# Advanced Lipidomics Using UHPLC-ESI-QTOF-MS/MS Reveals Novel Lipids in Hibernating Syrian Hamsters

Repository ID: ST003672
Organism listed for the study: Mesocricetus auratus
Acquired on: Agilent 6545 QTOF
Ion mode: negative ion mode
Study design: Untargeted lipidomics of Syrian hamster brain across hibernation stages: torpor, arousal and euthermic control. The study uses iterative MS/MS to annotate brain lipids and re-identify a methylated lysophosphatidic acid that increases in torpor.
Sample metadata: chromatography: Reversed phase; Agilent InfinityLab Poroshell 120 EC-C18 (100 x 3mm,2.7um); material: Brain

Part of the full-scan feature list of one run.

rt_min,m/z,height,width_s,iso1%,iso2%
12.51,835.641,1.0e3,2,-,-
12.51,652.606,6.8e2,13,-,-
12.51,253.217,6.0e2,35,-,-
12.51,61.989,3.7e3,141,-,-
12.51,551.009,1.1e3,4,-,-
12.52,983.993,6.0e2,12,-,-
12.52,139.007,5.8e2,10,-,-
12.52,551.027,1.3e3,21,-,-
12.52,635.597,5.8e2,13,-,-
12.53,1114.801,8.3e2,3,90,-
12.53,690.998,6.9e2,24,-,-
12.54,389.274,1.2e3,4,-,-
12.55,1064.786,8.0e2,3,-,-
12.55,1008.799,1.8e3,4,70,37
12.55,526.989,6.9e2,19,-,-
12.55,679.587,6.0e2,6,-,-
12.56,1040.803,1.8e3,2,72,-
12.56,240.969,9.8e2,25,-,-
12.56,389.287,6.0e2,9,-,-
12.57,930.715,7.3e2,7,73,-
12.58,723.614,2.1e3,4,74,-
12.58,482.298,1.2e3,50,-,-
12.58,749.630,7.2e2,4,52,-
12.58,1042.814,6.4e2,5,-,-
12.58,697.599,6.4e2,4,56,-
12.59,325.149,6.5e2,3,-,-
12.60,353.202,6.6e2,17,-,-
12.60,675.542,5.9e2,18,-,-
12.61,217.003,1.7e3,81,-,-
12.61,455.278,1.8e3,62,-,-
12.61,780.707,1.2e3,5,55,-
12.61,521.274,9.8e2,55,-,-
12.61,288.030,7.4e2,51,-,-
12.62,807.670,1.2e3,9,-,-
12.62,686.620,9.0e2,3,41,39
12.62,764.638,6.2e2,5,75,-
12.62,783.683,6.1e2,4,72,-
12.62,713.641,1.6e3,3,51,-
12.62,712.671,9.6e2,3,-,-
12.62,760.657,6.0e2,5,63,-
12.62,1006.826,5.9e2,6,100,-
12.63,757.667,1.4e3,4,51,-
12.64,724.680,1.7e3,3,39,-
12.64,756.660,7.0e2,5,-,-
12.64,755.652,6.1e2,6,-,-
12.64,680.655,1.2e3,4,45,-
12.64,730.645,1.1e3,4,-,-
12.64,725.640,5.9e2,3,-,-
12.65,722.665,2.0e3,3,57,-
12.65,812.654,1.1e3,4,-,-
12.65,808.669,9.8e2,6,-,-
12.66,1016.803,1.6e3,4,64,-
12.66,551.009,1.3e3,3,-,-
12.66,687.021,5.8e2,51,-,-
12.67,751.567,1.5e3,83,-,-
12.67,983.019,1.4e3,7,-,-
12.67,872.636,5.9e2,26,-,-
12.68,670.562,8.0e2,4,-,-
12.69,1020.834,1.9e3,4,72,-
12.69,1018.817,1.2e3,5,77,-
12.69,992.804,3.0e3,4,67,-
12.69,968.795,1.1e3,4,-,-
12.69,1060.830,5.8e2,2,-,-
12.69,695.573,7.5e2,5,-,-
12.69,1048.791,6.7e2,4,79,-
12.69,1074.807,6.5e2,3,60,-
12.70,994.818,2.7e3,4,61,30
12.70,449.328,2.7e3,187,-,-
12.71,967.792,3.0e3,3,-,-
12.71,669.559,1.6e3,5,-,-
12.71,671.558,7.4e2,4,66,-
12.71,605.021,6.1e2,5,-,-
12.71,821.686,1.0e3,8,-,-
12.72,470.278,1.7e3,60,-,-
12.72,764.648,1.2e3,3,39,-
12.72,715.585,7.5e2,4,-,-
12.73,714.591,7.6e2,5,-,-
12.73,366.270,6.6e2,23,-,-
12.73,313.166,6.1e2,16,-,-
12.73,763.645,1.9e3,4,-,-
12.73,879.709,7.1e2,2,69,-
12.74,711.614,3.1e3,3,-,-
12.75,713.585,1.3e3,5,-,-
12.75,712.618,1.4e3,3,-,-
12.76,829.583,2.1e3,57,-,-
12.76,551.009,1.3e3,2,-,-
12.76,457.276,9.0e2,42,-,-
12.77,171.066,9.4e2,4,-,-
12.77,471.280,6.0e2,34,-,-
12.78,863.690,8.1e2,3,52,-
12.78,523.012,6.5e2,1,-,-
12.78,720.686,6.0e2,4,-,-
12.78,724.681,2.0e3,6,53,-
12.78,1427.991,8.5e2,4,99,-
12.78,801.692,8.6e2,4,57,-
12.78,456.280,6.8e2,28,-,-
12.79,774.672,9.1e2,4,-,-
12.79,744.660,6.0e2,5,-,-
12.79,738.697,2.1e3,4,53,-
12.79,822.687,6.3e2,5,54,-
12.80,694.671,2.0e3,4,-,-
12.80,1010.815,1.5e3,3,68,-
12.80,771.682,6.9e2,6,-,-
12.80,768.707,2.3e3,5,50,14
12.80,890.701,1.7e3,4,66,-
12.81,1079.976,6.1e2,78,-,-
12.81,736.681,1.3e3,4,56,-
12.81,695.674,9.6e2,3,-,-
12.83,353.202,6.8e2,5,-,-
12.83,93.034,6.7e2,25,-,-
12.84,120.039,6.6e2,2,-,-
12.84,1024.040,1.4e3,112,-,-
12.85,443.258,7.1e2,46,-,-
12.85,495.041,6.7e2,42,-,-
12.87,983.019,1.3e3,4,-,-
12.87,1060.875,8.3e2,6,59,-
12.87,707.619,6.4e2,6,-,-
12.89,508.517,1.6e3,4,-,-
12.89,1034.859,1.1e3,3,55,-
12.90,280.978,5.9e2,21,-,-
12.90,725.630,8.7e2,4,36,-
12.90,327.182,7.2e2,24,-,-
12.91,732.982,6.7e2,51,-,-
12.92,809.580,6.2e2,33,-,-
12.93,808.739,9.0e2,4,-,-
12.93,835.702,7.4e2,10,-,-
12.93,751.645,9.9e2,6,-,-
12.94,551.027,2.0e3,21,-,-
12.94,739.700,1.9e3,6,-,-
12.94,1048.866,7.4e2,4,-,-
12.94,605.016,6.2e2,2,-,-
12.94,714.652,6.1e2,5,-,-
12.94,1020.835,1.4e3,5,70,-
12.95,738.697,3.4e3,5,-,-
12.95,752.712,8.3e2,4,68,-
12.96,239.067,1.5e3,116,-,-
12.96,470.302,5.9e2,5,-,-
12.96,994.820,3.1e3,4,69,26
12.96,836.701,6.9e2,9,-,-
12.96,741.672,6.8e2,7,-,-
12.97,785.698,1.5e3,5,52,-
12.97,297.243,1.4e3,108,-,-
12.97,758.678,8.4e2,5,70,-
12.98,83.012,6.4e2,3,-,-
12.98,1478.005,6.1e2,4,-,-
12.98,306.218,7.2e2,18,-,-
12.98,834.754,6.4e2,5,64,-
12.99,708.685,5.9e2,6,-,-
12.99,605.021,7.1e2,2,-,-
12.99,750.697,6.3e2,3,-,-
12.99,359.186,5.9e2,13,-,-
13.00,719.589,1.0e3,88,-,-
13.00,1456.024,7.7e2,4,86,52
13.00,876.811,6.4e2,4,52,-
13.00,102.975,6.3e2,6,-,-
13.01,721.634,1.6e3,5,58,-
13.01,553.005,6.5e2,5,-,-
13.01,238.074,5.9e2,2,-,-
13.02,747.650,8.5e2,4,58,-
13.02,860.770,7.9e2,4,66,-
13.02,779.590,3.2e3,84,-,-
13.03,753.566,1.0e3,78,-,-
13.03,551.009,1.5e3,3,-,-
13.04,353.202,6.8e2,11,-,-
13.07,232.170,8.9e2,5,-,-
13.07,996.009,3.8e3,349,-,-
13.07,739.645,1.0e3,4,50,-
13.09,185.081,6.9e2,24,-,-
13.10,765.660,1.6e3,5,54,-
13.10,633.018,1.1e3,52,-,-
13.11,521.529,2.6e3,4,33,-
13.11,938.988,6.1e2,16,-,-
13.12,752.712,1.9e3,5,-,-
13.13,797.742,1.0e3,5,40,-
13.14,753.715,1.1e3,5,-,-
13.14,796.739,2.0e3,5,-,-
13.14,799.713,6.6e2,6,-,-
13.15,764.713,8.1e2,5,54,-
13.16,327.182,8.7e2,21,-,-
13.16,523.034,1.2e3,146,-,-
13.17,213.185,6.6e2,40,-,-
13.17,1088.905,1.6e3,5,79,-
13.18,1036.875,1.0e3,5,-,-
13.18,551.009,1.5e3,7,-,-
13.21,1062.890,1.6e3,10,-,-
13.22,1098.867,6.2e2,11,-,-
13.23,1063.893,1.2e3,8,-,-
13.23,353.202,6.8e2,10,-,-
13.23,877.797,8.8e2,5,73,-
13.24,605.021,8.4e2,23,-,-
13.24,983.019,1.3e3,2,-,-
13.25,861.675,1.3e3,4,-,-
13.25,1022.851,1.1e3,4,73,-
13.26,338.238,7.4e2,20,-,-
13.26,862.679,9.1e2,4,56,-
13.28,690.998,7.7e2,43,-,-
13.28,304.046,6.7e2,6,-,-
13.32,766.728,3.3e3,5,45,17
13.32,810.755,3.1e3,6,50,17
13.32,535.545,1.7e3,7,54,-
